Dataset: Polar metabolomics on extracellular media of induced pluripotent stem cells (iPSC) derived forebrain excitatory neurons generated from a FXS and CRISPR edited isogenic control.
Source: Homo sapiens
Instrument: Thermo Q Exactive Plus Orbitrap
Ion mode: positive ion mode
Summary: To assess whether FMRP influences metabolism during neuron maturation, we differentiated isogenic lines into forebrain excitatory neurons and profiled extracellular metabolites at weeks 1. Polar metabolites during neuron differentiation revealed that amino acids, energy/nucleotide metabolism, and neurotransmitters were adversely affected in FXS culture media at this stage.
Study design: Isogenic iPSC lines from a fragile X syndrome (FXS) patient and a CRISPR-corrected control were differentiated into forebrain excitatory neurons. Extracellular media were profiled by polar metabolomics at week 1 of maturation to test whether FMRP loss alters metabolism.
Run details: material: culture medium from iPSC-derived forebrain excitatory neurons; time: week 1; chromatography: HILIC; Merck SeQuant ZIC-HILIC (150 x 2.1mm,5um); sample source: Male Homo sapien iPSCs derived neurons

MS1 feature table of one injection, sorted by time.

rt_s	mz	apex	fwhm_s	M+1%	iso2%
178	121.076	8.9e4	30	-	-
178	204.124	7.9e4	49	-	-
178	207.017	7.0e4	24	-	-
178	71.049	6.8e4	20	-	-
178	416.374	4.9e4	9	-	-
178	144.138	4.5e4	9	-	-
178	182.081	4.1e4	43	-	-
178	118.123	4.0e4	20	-	-
180	85.077	3.1e5	126	-	-
180	208.110	1.1e5	12	-	-
180	178.098	1.1e5	9	-	-
180	155.069	1.1e5	14	-	-
180	136.056	8.0e4	50	-	-
180	73.312	5.2e4	13	-	-
180	178.086	5.0e4	10	-	-
181	181.108	1.4e5	45	-	-
181	159.149	1.2e5	10	-	-
181	400.144	9.1e4	16	-	-
181	423.182	8.9e4	49	-	-
181	133.079	5.6e4	59	-	-
181	156.138	4.7e4	14	-	-
182	126.078	4.3e5	19	-	-
184	400.137	1.6e5	22	-	-
184	210.112	7.8e4	56	-	-
184	335.130	7.0e4	35	-	-
184	194.137	5.4e4	9	-	-
185	171.186	1.3e5	29	-	-
185	178.114	1.1e5	56	-	-
185	150.027	4.1e4	14	-	-
187	178.109	2.1e5	26	-	-
187	187.116	2.1e5	103	-	-
187	182.048	1.6e5	10	-	-
187	160.062	7.1e4	32	-	-
187	160.133	5.0e4	6	-	-
188	282.137	8.9e4	13	-	-
188	146.060	8.4e4	16	-	-
188	176.035	8.1e4	60	-	-
188	183.088	7.4e4	63	-	-
188	492.126	5.2e4	10	-	-
188	163.133	4.5e4	22	-	-
190	844.162	1.1e5	52	-	-
190	128.107	1.0e5	142	-	-
190	164.107	4.7e4	14	-	-
190	163.075	4.7e4	29	-	-
191	239.106	9.1e4	48	-	-
191	137.071	8.0e4	19	-	-
191	222.112	6.1e4	7	-	-
191	105.111	5.5e4	36	-	-
191	207.124	4.7e4	13	-	-
191	143.154	3.9e4	9	-	-
193	113.071	4.2e5	70	-	-
193	160.097	7.9e4	104	-	-
193	237.134	6.3e4	24	-	-
193	195.113	6.1e4	45	-	-
193	235.119	5.4e4	22	-	-
193	315.112	5.2e4	23	-	-
193	357.112	4.7e4	11	-	-
194	204.088	4.0e5	94	-	-
194	107.061	3.8e5	150	-	-
194	196.119	2.5e5	26	-	-
194	178.072	2.1e5	150	-	-
194	96.045	1.7e5	33	-	-
194	141.102	1.3e5	144	-	-
194	177.113	1.2e5	53	-	-
194	192.088	1.1e5	98	-	-
194	226.012	1.1e5	24	-	-
194	79.022	9.9e4	11	-	-
194	248.114	9.5e4	24	-	-
194	174.112	9.2e4	23	-	-
194	170.118	8.5e4	33	-	-
194	202.072	8.0e4	89	-	-
194	489.157	7.9e4	26	-	-
194	183.113	6.6e4	55	-	-
194	151.073	5.7e4	88	-	-
194	106.065	4.9e4	24	-	-
194	149.096	4.7e4	30	-	-
194	194.129	4.7e4	46	-	-
194	192.102	4.5e4	16	-	-
194	133.101	4.4e4	23	-	-
194	240.170	4.0e4	26	-	-
194	198.124	3.9e4	26	-	-
195	164.082	1.7e5	27	-	-
195	226.107	5.3e4	10	-	-
197	80.050	3.3e5	16	-	-
197	123.060	3.2e5	13	12	38
197	176.118	2.2e5	23	-	-
197	119.061	1.6e5	14	-	-
197	428.275	9.1e4	40	-	-
197	202.144	6.8e4	30	-	-
197	123.011	6.3e4	7	-	-
197	776.138	6.2e4	13	-	-
197	318.077	5.9e4	29	-	-
197	178.147	5.5e4	26	-	-
197	194.137	4.3e4	19	-	-
198	150.128	1.8e5	91	-	-
198	123.049	1.5e5	13	-	-
198	216.123	1.0e5	35	-	-
198	260.149	9.5e4	14	-	-
198	250.107	7.4e4	27	-	-
198	259.108	7.1e4	23	-	-
198	168.102	5.8e4	35	-	-
198	102.055	5.3e4	29	-	-
198	290.269	4.3e4	13	-	-
200	220.108	3.8e5	22	16	-
200	149.023	3.1e5	199	-	-
200	106.087	1.7e5	144	-	-
200	218.102	1.6e5	38	-	-
200	178.130	1.5e5	29	-	-
200	97.040	1.2e5	26	-	-
200	142.098	8.1e4	144	-	-
200	288.155	7.2e4	30	-	-
200	203.184	5.5e4	16	-	-
200	180.077	4.7e4	20	-	-
200	208.170	3.5e4	26	-	-
201	139.098	1.2e5	101	-	-
201	179.119	1.2e5	55	-	-
201	120.066	7.1e4	29	-	-
201	227.103	4.8e4	33	-	-
201	141.051	3.2e4	13	-	-
203	118.083	7.8e4	13	-	-
203	399.027	6.5e4	16	-	-
203	212.084	5.4e4	17	-	-
203	144.138	4.9e4	16	-	-
203	275.139	3.8e4	6	-	-
203	132.089	3.1e4	13	-	-
204	125.107	2.8e5	154	-	-
204	178.116	1.4e5	16	-	-
204	196.133	1.0e5	48	-	-
204	205.108	6.5e4	126	-	-
204	152.107	5.7e4	23	-	-
204	186.087	5.5e4	16	-	-
204	187.098	5.4e4	87	-	-
204	100.087	4.8e4	17	-	-
204	128.090	4.2e4	22	-	-
204	105.074	4.2e4	17	-	-
204	175.144	3.3e4	9	-	-
206	263.096	1.7e5	20	-	-
206	177.139	1.2e5	45	-	-
206	89.108	5.1e4	72	-	-
206	116.082	4.2e4	22	-	-
207	250.093	3.2e5	35	13	-
207	202.180	2.8e5	151	-	-
207	210.196	1.3e5	62	-	-
207	108.081	1.2e5	72	-	-
207	118.082	9.9e4	26	-	-
207	112.076	7.7e4	98	-	-
207	323.117	5.0e4	33	-	-
207	251.054	4.6e4	49	-	-
207	163.087	4.5e4	22	-	-
207	128.126	3.7e4	12	-	-
208	113.071	4.1e5	9	-	-
208	71.061	4.7e4	19	-	-
208	222.149	4.0e4	17	-	-
208	132.081	3.9e4	38	-	-
208	156.138	3.8e4	22	-	-
208	192.102	3.0e4	13	-	-
210	137.071	7.4e4	7	-	-
210	137.090	3.9e4	14	-	-
210	123.075	3.0e4	13	-	-
211	246.170	1.0e5	29	-	-
211	136.067	5.4e4	26	-	-
211	343.306	3.3e4	16	-	-
213	197.103	2.2e5	19	-	-
213	119.049	1.8e5	56	-	-
213	126.055	1.2e5	83	-	-
213	184.097	1.1e5	27	-	-
213	232.118	6.8e4	33	-	-
213	207.124	4.6e4	23	-	-
213	153.113	3.5e4	10	-	-
213	193.002	3.5e4	12	-	-
214	149.071	1.1e5	13	-	-
214	321.167	9.8e4	35	-	-
214	178.133	8.0e4	20	-	-
214	246.134	5.8e4	58	-	-
214	175.123	5.4e4	80	-	-
214	136.112	5.0e4	9	-	-
214	125.090	4.9e4	28	-	-
214	150.091	3.5e4	7	-	-
214	257.149	3.3e4	15	-	-
216	113.071	4.0e5	10	-	-
216	295.201	5.4e4	43	-	-
216	219.124	5.2e4	25	-	-
216	206.067	5.2e4	88	-	-
216	550.628	4.5e4	17	-	-
216	166.123	4.4e4	17	-	-
216	134.118	3.9e4	16	-	-
217	139.050	4.3e5	9	-	-
217	164.107	5.4e4	30	-	-
217	296.051	5.4e4	26	-	-
219	439.327	7.4e4	39	-	-
219	263.139	4.0e4	14	-	-
219	186.944	3.7e4	9	-	-
219	208.181	3.1e4	7	-	-
220	206.093	1.0e5	43	-	-
220	388.342	5.4e4	25	-	-
220	190.097	4.1e4	9	-	-
220	238.199	3.2e4	14	-	-
221	188.164	2.7e5	23	-	-
221	212.033	1.1e5	75	-	-
223	124.076	3.7e5	7	12	-
